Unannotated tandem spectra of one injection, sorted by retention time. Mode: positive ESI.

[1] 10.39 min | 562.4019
{"peaks": [[363.172,1000],[419.238,517],[559.516,496],[560.386,371],[282.278,334],[310.314,321],[559.380,321],[307.110,285],[560.515,274],[364.182,261],[475.295,256],[537.372,253],[283.283,227],[476.306,201],[516.317,188],[284.816,177],[536.363,175],[515.320,172],[560.237,170],[84.046,167],[477.327,167],[281.337,165],[85.104,162],[162.212,157],[309.120,154],[412.291,154],[514.339,154],[282.312,149]]}

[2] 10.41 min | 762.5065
{"peaks": [[762.504,1000],[760.487,479],[184.077,249],[637.579,238],[458.289,213],[383.792,196],[165.002,193],[226.957,185],[336.214,174],[588.502,174],[91.091,171],[718.438,165],[575.505,162],[303.082,157],[156.041,148],[413.217,148],[503.813,148],[410.067,146],[167.978,143],[268.999,143],[441.237,143],[226.990,140],[577.519,140],[506.254,134],[175.134,132],[185.079,132],[568.279,129],[87.048,126]]}

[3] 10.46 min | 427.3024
{"peaks": [[427.306,1000],[425.358,207],[162.050,139],[175.029,137],[181.159,119],[137.131,113],[190.900,113],[161.042,110],[286.223,108],[183.945,106],[226.963,106],[252.867,106],[276.001,102],[425.422,101],[301.140,99],[140.115,97],[243.277,90],[255.094,90],[257.044,90],[385.171,90],[357.356,88],[422.722,86],[425.210,86],[135.087,84],[166.163,84],[383.168,84],[387.140,84],[216.827,82]]}

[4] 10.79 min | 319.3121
{"peaks": [[123.093,1000],[319.311,899],[137.105,228],[149.109,171],[304.290,166],[248.719,158],[122.087,144],[305.293,140],[271.113,138],[184.889,136],[317.169,136],[151.122,129],[121.075,127],[290.281,123],[110.084,118],[262.250,116],[192.172,112],[214.126,109],[200.075,103],[124.090,101],[103.056,96],[91.057,94],[136.095,94],[152.130,92],[108.060,90],[275.315,88],[135.091,77],[253.798,70]]}

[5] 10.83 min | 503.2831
{"peaks": [[503.284,1000],[457.286,421],[200.072,167],[206.172,144],[176.064,137],[199.131,137],[370.343,130],[242.212,128],[149.034,126],[353.234,126],[175.031,124],[437.194,121],[230.209,119],[177.044,112],[253.874,112],[276.265,110],[137.049,105],[409.688,101],[252.877,98],[399.233,94],[285.810,92],[401.234,92],[396.236,89],[411.279,89],[437.223,89],[158.982,85],[309.134,85],[357.187,85]]}

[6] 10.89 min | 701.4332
{"peaks": [[701.429,1000],[698.960,140],[699.458,111],[590.320,95],[563.510,79],[157.108,76],[466.303,76],[475.331,75],[699.379,75],[216.924,72],[639.463,71],[215.150,70],[400.737,70],[515.318,69],[475.240,68],[484.656,68],[645.367,67],[226.953,66],[369.801,66],[646.377,66],[238.950,65],[332.253,64],[176.141,62],[160.009,61],[233.062,61],[657.011,61],[243.157,60],[204.987,59]]}

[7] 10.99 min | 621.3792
{"peaks": [[619.374,1000],[573.350,260],[216.924,240],[553.389,222],[175.040,219],[621.377,216],[313.178,213],[579.031,201],[157.085,183],[190.904,180],[362.929,180],[395.241,175],[227.194,172],[313.857,166],[370.811,160],[405.195,160],[445.758,160],[176.064,157],[461.298,157],[131.038,154],[494.155,154],[411.272,151],[268.123,148],[312.158,148],[515.323,148],[554.367,148],[193.818,142],[616.435,142]]}

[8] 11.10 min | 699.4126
{"peaks": [[699.416,1000],[645.362,223],[158.964,194],[120.094,146],[646.360,112],[77.883,111],[90.977,96],[405.369,94],[589.156,92],[359.196,89],[520.034,89],[321.951,88],[582.358,88],[121.098,87],[253.085,87],[481.272,87],[362.966,84],[313.196,82],[282.271,81],[262.111,79],[282.993,79],[295.293,79],[567.368,79],[649.387,78],[162.014,77],[187.078,77],[272.968,75],[559.516,74]]}

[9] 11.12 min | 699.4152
{"peaks": [[699.415,1000],[186.127,69],[203.129,68],[158.969,66],[645.368,64],[589.311,61],[227.962,60],[157.101,55],[323.051,55],[301.168,54],[273.188,53],[162.057,51],[226.947,51],[475.283,50],[293.241,49],[301.323,49],[334.226,49],[396.787,49],[457.285,49],[661.451,49],[697.507,49],[262.859,49],[254.873,48],[645.934,47],[111.119,46],[126.129,46],[233.184,46],[257.112,46]]}

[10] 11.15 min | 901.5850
{"peaks": [[901.585,1000],[117.089,229],[581.558,184],[763.486,176],[258.165,159],[734.473,151],[582.613,147],[464.930,139],[762.501,133],[814.601,133],[299.263,122],[215.145,118],[509.374,118],[713.517,118],[735.433,118],[899.854,118],[389.260,112],[808.802,112],[814.539,112],[435.928,110],[634.661,108],[484.274,106],[539.499,106],[600.010,104],[739.920,104],[740.347,104],[175.139,102],[302.207,102]]}

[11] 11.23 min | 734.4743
{"peaks": [[734.468,1000],[695.458,553],[731.545,329],[463.306,276],[344.870,272],[184.071,264],[730.547,264],[133.094,260],[699.398,252],[387.058,248],[369.991,244],[405.974,240],[432.886,236],[384.867,232],[388.992,228],[592.560,228],[697.465,228],[244.168,219],[280.171,219],[530.683,219],[731.475,219],[419.866,215],[706.424,215],[731.422,215],[194.122,211],[522.913,211],[120.976,207],[164.008,207]]}

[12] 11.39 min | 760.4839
{"peaks": [[760.483,1000],[756.489,286],[301.208,212],[226.948,188],[758.033,181],[216.918,167],[718.433,159],[320.846,141],[186.124,139],[344.184,139],[441.237,139],[184.986,131],[200.114,131],[203.129,131],[158.963,127],[528.852,127],[184.101,125],[195.005,125],[717.434,125],[175.147,123],[302.237,123],[506.248,123],[316.184,121],[649.397,119],[271.111,117],[508.054,117],[662.466,117],[261.175,115]]}

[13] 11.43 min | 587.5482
{"peaks": [[587.549,1000],[191.189,80],[339.153,78],[302.995,76],[176.077,71],[180.018,71],[565.366,70],[491.460,67],[213.006,65],[426.334,64],[584.874,63],[520.279,61],[383.320,60],[383.055,59],[502.419,59],[585.558,59],[346.300,58],[184.890,55],[383.024,55],[519.268,55],[471.320,54],[358.269,53],[158.959,52],[335.823,52],[160.031,51],[352.883,49],[132.986,48],[181.949,48]]}

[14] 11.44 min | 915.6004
{"peaks": [[915.598,1000],[734.509,145],[229.148,143],[288.946,132],[598.412,132],[533.309,129],[835.669,129],[365.249,127],[129.993,125],[912.567,125],[843.589,123],[327.293,121],[573.845,118],[689.705,116],[316.969,114],[737.875,110],[911.613,110],[422.970,107],[842.447,103],[462.839,101],[244.149,99],[781.284,99],[836.060,99],[270.987,96],[552.517,96],[820.032,96],[261.243,94],[233.174,92]]}

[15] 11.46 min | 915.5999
{"peaks": [[915.597,1000],[327.285,121],[552.503,91],[310.926,86],[358.165,82],[895.297,81],[471.360,75],[294.174,73],[300.261,68],[176.064,66],[503.009,64],[440.088,61],[808.208,61],[243.119,60],[393.881,60],[505.920,60],[862.607,59],[541.976,58],[151.148,56],[520.257,56],[734.466,56],[767.082,56],[408.948,55],[762.500,55],[437.178,54],[647.363,54],[794.538,54],[902.085,54]]}

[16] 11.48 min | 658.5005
{"peaks": [[658.500,1000],[546.380,249],[654.931,94],[445.324,85],[335.251,78],[442.287,78],[434.249,76],[226.956,74],[146.913,73],[149.019,71],[190.206,70],[135.078,67],[158.963,65],[655.938,65],[99.081,63],[655.490,62],[254.038,61],[304.110,61],[98.031,60],[275.024,60],[329.243,60],[603.417,60],[519.236,59],[421.876,57],[632.852,57],[656.432,57],[85.102,56],[222.973,56]]}

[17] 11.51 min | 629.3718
{"peaks": [[629.368,1000],[87.048,95],[627.366,95],[333.960,91],[107.969,86],[200.947,84],[176.063,81],[446.503,81],[573.520,81],[273.026,80],[320.216,80],[504.315,80],[591.401,80],[162.997,79],[465.404,77],[119.007,76],[571.542,76],[627.411,76],[90.975,74],[261.169,74],[158.965,72],[475.250,71],[571.499,71],[584.498,71],[439.778,70],[447.978,69],[534.531,69],[218.917,67]]}

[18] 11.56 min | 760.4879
{"peaks": [[760.491,1000],[470.331,219],[757.555,210],[615.178,205],[336.207,196],[349.264,193],[303.211,182],[421.895,179],[589.130,176],[758.498,176],[230.147,173],[58.016,167],[288.189,167],[65.039,164],[216.945,164],[556.959,164],[756.503,164],[316.713,161],[517.370,161],[757.010,161],[717.449,158],[284.908,156],[499.016,156],[122.103,153],[233.175,153],[167.980,150],[414.253,150],[194.145,147]]}

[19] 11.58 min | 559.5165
{"peaks": [[559.516,1000],[515.314,173],[87.046,115],[118.973,115],[244.137,112],[175.039,110],[162.052,103],[135.007,101],[158.964,99],[181.949,99],[457.271,99],[222.976,98],[253.120,91],[516.339,91],[284.977,89],[556.464,89],[500.502,84],[505.321,84],[176.056,82],[473.892,79],[557.600,79],[163.147,76],[230.257,76],[417.986,74],[357.138,72],[371.189,72],[510.931,72],[354.966,70]]}

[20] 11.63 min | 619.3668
{"peaks": [[619.366,1000],[617.412,333],[226.955,282],[616.593,238],[615.802,212],[516.902,191],[379.307,183],[241.996,171],[594.816,171],[242.856,168],[176.090,163],[216.920,163],[488.680,155],[365.143,150],[135.020,145],[617.307,145],[129.986,140],[616.236,140],[485.372,132],[539.983,132],[384.977,129],[117.096,127],[533.669,124],[489.335,121],[549.383,121],[377.257,119],[217.076,116],[312.931,116]]}

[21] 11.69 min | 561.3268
{"peaks": [[561.326,1000],[559.378,541],[559.518,419],[515.312,154],[559.273,112],[515.417,106],[94.077,104],[517.328,104],[327.350,102],[390.245,102],[557.389,101],[162.063,99],[176.063,99],[536.368,95],[316.755,93],[173.127,87],[514.389,87],[140.044,83],[354.989,82],[185.044,74],[184.142,72],[90.977,70],[503.290,70],[515.359,70],[558.864,70],[324.962,61],[558.520,57],[556.751,53]]}

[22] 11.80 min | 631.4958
{"peaks": [[474.311,1000],[475.316,591],[586.436,468],[530.373,448],[531.384,318],[587.442,261],[216.927,138],[187.004,118],[573.053,116],[612.447,114],[505.477,111],[476.309,105],[342.216,102],[325.130,99],[163.003,95],[426.191,92],[97.075,91],[242.995,91],[298.280,91],[628.770,91],[629.102,91],[418.242,89],[306.128,87],[324.206,87],[407.361,87],[429.283,87],[380.271,86],[584.139,86]]}

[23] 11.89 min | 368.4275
{"peaks": [[368.428,1000],[324.326,145],[104.008,114],[111.099,114],[176.073,96],[175.062,66],[162.059,62],[349.362,61],[349.321,59],[325.344,50],[364.102,50],[166.026,44]]}

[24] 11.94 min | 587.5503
{"peaks": [[587.552,1000],[474.313,385],[475.325,214],[585.498,172],[158.966,157],[352.803,153],[272.969,127],[424.979,122],[265.960,112],[176.070,110],[221.120,110],[230.983,101],[459.324,99],[418.248,98],[90.977,92],[362.173,92],[227.111,91],[352.894,91],[186.997,89],[431.875,89],[226.951,87],[532.381,87],[148.943,85],[362.202,85],[255.051,84],[162.048,82],[216.923,82],[254.981,82]]}

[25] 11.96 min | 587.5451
{"peaks": [[587.547,1000],[474.304,274],[475.325,175],[487.435,162],[240.102,155],[162.054,140],[226.950,138],[459.332,138],[531.403,138],[495.558,131],[107.968,129],[541.460,125],[148.934,116],[197.915,114],[419.888,114],[453.142,114],[510.332,114],[362.192,112],[456.836,112],[383.186,108],[265.173,106],[501.251,106],[299.255,103],[460.327,103],[336.923,101],[158.964,99],[282.164,99],[301.070,99]]}

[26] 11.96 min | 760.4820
{"peaks": [[760.476,1000],[226.951,768],[757.492,525],[757.573,498],[216.922,460],[422.892,405],[327.228,358],[167.986,335],[196.873,326],[354.935,326],[145.082,321],[460.130,312],[756.998,307],[574.462,302],[185.996,298],[727.461,298],[87.044,293],[178.111,293],[697.404,293],[757.995,293],[115.080,288],[157.152,288],[210.160,288],[299.217,288],[649.395,284],[218.821,279],[135.002,270],[223.062,265]]}

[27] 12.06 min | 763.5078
{"peaks": [[760.484,1000],[763.502,416],[761.487,323],[226.950,284],[233.172,222],[158.024,194],[104.003,191],[158.973,176],[294.949,158],[362.948,155],[328.088,152],[132.108,150],[203.132,150],[694.970,150],[724.509,147],[362.974,145],[424.929,145],[693.608,145],[715.159,145],[352.892,142],[659.025,142],[727.997,139],[503.277,137],[700.020,134],[472.941,127],[627.908,124],[761.659,124],[176.069,121]]}

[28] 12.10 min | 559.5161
{"peaks": [[559.518,1000],[141.051,117],[226.948,115],[237.259,114],[525.111,110],[545.448,110],[238.941,107],[295.038,102],[514.271,102],[218.919,100],[284.816,100],[90.981,98],[132.966,98],[341.082,97],[114.093,95],[313.145,95],[336.895,93],[132.988,90],[354.906,90],[134.020,88],[298.019,88],[313.015,88],[557.445,88],[259.966,86],[394.442,86],[280.258,85],[252.877,83],[521.436,83]]}

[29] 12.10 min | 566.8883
{"peaks": [[226.949,1000],[158.967,291],[281.301,283],[282.274,209],[230.988,180],[363.940,175],[565.366,164],[128.953,156],[190.031,153],[298.026,153],[430.717,153],[175.031,151],[381.808,151],[171.916,146],[233.928,146],[383.141,140],[451.348,140],[275.140,138],[287.998,138],[200.945,135],[300.309,132],[565.282,132],[109.102,130],[327.349,130],[430.990,130],[498.888,130],[513.496,130],[227.948,127]]}

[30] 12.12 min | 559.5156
{"peaks": [[559.516,1000],[218.920,303],[90.978,221],[158.966,200],[226.953,192],[257.080,139],[516.332,129],[286.822,127],[123.078,125],[135.005,125],[189.158,119],[216.947,117],[220.980,114],[161.018,110],[200.950,110],[288.096,110],[557.436,108],[184.886,104],[379.175,104],[216.915,102],[286.950,102],[227.215,100],[556.774,100],[162.060,96],[469.306,92],[308.289,88],[474.269,88],[190.042,86]]}

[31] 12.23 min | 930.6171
{"peaks": [[930.619,1000],[200.117,539],[762.503,305],[177.126,290],[300.271,264],[335.878,260],[117.092,249],[256.166,238],[621.785,231],[760.485,227],[316.209,216],[759.919,216],[234.972,208],[916.802,208],[345.229,205],[319.218,197],[928.122,197],[175.150,190],[447.315,190],[624.633,186],[226.954,182],[430.932,182],[926.718,182],[115.068,179],[760.944,179],[761.491,175],[362.939,171],[743.953,171]]}

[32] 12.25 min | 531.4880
{"peaks": [[531.489,1000],[90.977,228],[158.963,164],[529.458,153],[226.952,108],[203.944,97],[128.958,89],[283.279,85],[178.072,80],[529.358,78],[439.098,74],[529.402,74],[162.053,72],[428.268,72],[451.227,72],[487.351,69],[67.900,68],[218.923,68],[242.275,68],[380.975,66],[499.971,66],[109.972,65],[226.796,65],[460.732,64],[512.490,61],[106.993,59],[471.275,59],[289.155,55]]}

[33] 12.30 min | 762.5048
{"peaks": [[760.485,1000],[762.504,911],[226.954,245],[415.223,194],[296.145,192],[511.255,179],[381.160,166],[550.642,164],[758.616,161],[233.205,159],[691.431,159],[186.000,153],[760.563,148],[219.134,146],[413.202,146],[285.921,143],[297.985,143],[327.220,143],[352.900,143],[416.233,143],[420.871,143],[637.052,141],[720.186,138],[167.976,135],[176.077,135],[362.936,135],[158.970,133],[427.017,133]]}

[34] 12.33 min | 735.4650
{"peaks": [[164.009,1000],[226.952,624],[362.925,510],[430.915,450],[265.156,401],[166.125,356],[600.942,356],[733.494,351],[158.963,332],[157.126,317],[591.552,317],[699.479,292],[472.994,287],[250.877,282],[638.037,282],[272.184,277],[541.904,277],[597.484,277],[421.820,272],[453.472,267],[530.854,267],[533.794,262],[685.783,262],[355.829,257],[259.915,252],[275.190,252],[444.076,252],[732.999,252]]}

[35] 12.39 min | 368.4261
{"peaks": [[368.428,1000],[164.053,104],[324.326,98],[95.088,91],[270.743,87],[162.055,83],[183.186,79],[176.067,74],[185.894,73],[200.979,71],[357.026,66],[349.319,65],[366.410,59],[325.335,56],[166.163,52],[220.957,47],[210.831,43]]}

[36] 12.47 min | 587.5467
{"peaks": [[587.549,1000],[226.952,252],[175.034,174],[181.042,151],[110.063,142],[301.889,142],[567.363,140],[239.140,137],[134.024,133],[403.043,133],[485.538,133],[158.966,130],[548.306,130],[230.115,128],[150.977,126],[312.913,126],[392.312,126],[521.018,124],[314.866,119],[387.962,119],[108.144,117],[206.114,117],[216.923,117],[153.994,114],[230.984,114],[543.344,114],[107.963,112],[585.531,112]]}

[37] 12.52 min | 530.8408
{"peaks": [[226.950,1000],[158.965,951],[226.989,298],[90.977,286],[528.563,222],[311.290,210],[340.946,207],[312.034,204],[528.458,198],[120.986,195],[530.843,192],[308.913,188],[134.020,182],[495.272,182],[489.019,179],[252.921,170],[404.270,170],[527.456,167],[321.270,161],[275.107,158],[529.332,158],[252.874,155],[276.014,155],[271.014,152],[465.113,152],[228.929,149],[268.948,146],[346.874,146]]}

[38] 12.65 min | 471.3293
{"peaks": [[471.333,1000],[469.377,327],[343.127,165],[242.850,160],[386.776,128],[289.782,125],[197.022,123],[425.297,123],[202.987,108],[218.999,104],[176.067,100],[202.051,100],[158.019,95],[135.002,93],[425.219,93],[172.028,91],[356.192,91],[170.088,89],[287.203,87],[314.702,87],[469.294,87],[135.159,84],[162.047,82],[279.174,76],[160.037,71],[329.186,71],[320.797,69],[339.974,67]]}

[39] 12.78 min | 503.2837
{"peaks": [[503.285,1000],[457.273,450],[501.342,215],[501.374,183],[115.074,164],[185.891,144],[163.003,137],[371.158,132],[459.282,132],[290.954,126],[80.949,123],[254.869,121],[267.117,116],[176.064,114],[501.484,114],[175.044,112],[200.947,112],[500.350,107],[241.226,105],[351.361,103],[353.230,103],[377.222,100],[458.276,100],[487.459,100],[501.293,100],[162.047,98],[411.278,98],[124.123,96]]}

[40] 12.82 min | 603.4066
{"peaks": [[537.394,1000],[603.405,455],[538.395,357],[601.467,121],[95.090,116],[539.383,114],[375.293,96],[162.049,95],[537.469,87],[601.524,87],[324.273,85],[531.818,82],[538.827,82],[466.344,80],[496.656,77],[369.918,76],[513.499,74],[355.078,72],[537.158,72],[395.930,71],[373.355,68],[330.218,64],[552.330,55],[268.968,50],[382.950,47],[600.495,45],[561.412,39],[601.070,39]]}

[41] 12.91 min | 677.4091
{"peaks": [[677.407,1000],[663.457,281],[495.264,258],[607.384,253],[538.397,200],[582.373,177],[383.141,170],[375.237,163],[551.336,159],[177.046,152],[118.083,147],[652.428,143],[145.090,140],[162.050,140],[176.072,140],[551.379,140],[121.147,138],[495.201,138],[539.395,138],[631.388,138],[632.422,138],[348.305,136],[324.894,133],[409.378,131],[674.530,129],[261.172,126],[496.266,126],[646.428,126]]}

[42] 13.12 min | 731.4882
{"peaks": [[686.438,1000],[687.440,958],[688.439,343],[689.449,118],[685.431,82],[184.073,66],[727.999,53],[551.317,51],[200.950,48],[686.541,48],[687.763,47],[495.271,39],[591.529,39],[684.223,38],[388.956,37],[670.986,35],[677.138,35],[705.445,35],[444.308,33],[551.037,33],[206.137,32],[417.160,32],[727.457,32],[107.973,32],[111.114,31],[226.953,30],[552.211,30],[685.596,30]]}

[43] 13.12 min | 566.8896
{"peaks": [[226.950,1000],[158.964,260],[90.976,154],[228.916,137],[371.152,131],[162.055,127],[304.984,119],[228.949,117],[343.221,108],[564.393,108],[229.100,106],[366.184,106],[310.338,102],[210.954,100],[186.911,96],[210.063,94],[226.866,87],[309.325,83],[362.844,83],[526.983,83],[227.961,81],[400.994,77],[333.030,71],[222.973,65],[330.340,48]]}

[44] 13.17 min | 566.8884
{"peaks": [[226.952,1000],[158.965,634],[90.978,407],[103.956,136],[363.906,126],[184.895,112],[564.365,98],[175.026,91],[564.498,91],[413.220,90],[565.365,90],[159.966,88],[227.956,84],[216.921,83],[261.870,72],[505.463,72],[296.155,71],[362.933,71],[228.950,67],[295.919,62],[563.454,60],[191.211,59],[400.179,55],[227.005,53],[295.082,53],[563.332,53],[124.924,52],[300.274,52]]}

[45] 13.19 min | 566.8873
{"peaks": [[226.951,1000],[158.965,413],[90.978,206],[301.178,125],[419.899,110],[362.927,105],[162.050,97],[61.961,94],[140.966,83],[312.319,80],[564.456,80],[422.886,79],[565.363,77],[184.930,73],[564.418,70],[238.953,65],[241.183,63],[227.952,62],[346.797,62],[372.174,62],[226.873,60],[299.309,60],[132.963,59],[430.990,59],[162.998,57],[222.007,57],[560.688,56],[294.937,54]]}

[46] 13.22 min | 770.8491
{"peaks": [[226.952,1000],[362.929,526],[430.916,351],[158.964,270],[195.001,152],[294.939,143],[498.905,105],[566.889,105],[259.315,98],[164.008,92],[234.904,92],[589.310,92],[111.093,84],[437.185,84],[504.855,84],[572.767,84],[366.256,79],[430.844,77],[585.436,77],[90.983,75],[371.089,75],[239.235,74],[363.003,74],[724.491,72],[395.871,71],[766.497,71],[380.844,69],[487.248,69]]}

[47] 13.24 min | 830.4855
{"peaks": [[762.498,1000],[763.498,385],[226.952,340],[760.484,269],[352.894,221],[761.476,204],[165.114,202],[216.922,192],[736.492,145],[764.510,136],[354.893,135],[198.097,128],[362.926,123],[167.981,118],[509.941,116],[830.474,115],[430.909,104],[107.062,103],[166.098,103],[823.792,99],[724.077,98],[667.822,94],[828.454,89],[158.962,88],[232.891,88],[289.981,88],[353.898,84],[581.886,84]]}

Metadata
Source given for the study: Homo sapiens
Mass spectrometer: maXis
Preparation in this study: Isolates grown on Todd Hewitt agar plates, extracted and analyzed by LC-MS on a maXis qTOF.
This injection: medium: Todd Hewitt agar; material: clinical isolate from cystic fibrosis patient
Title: CF Strains Todd Hewitt Agar
Tags: Cystic fibrosis, bacterial isolates
Repository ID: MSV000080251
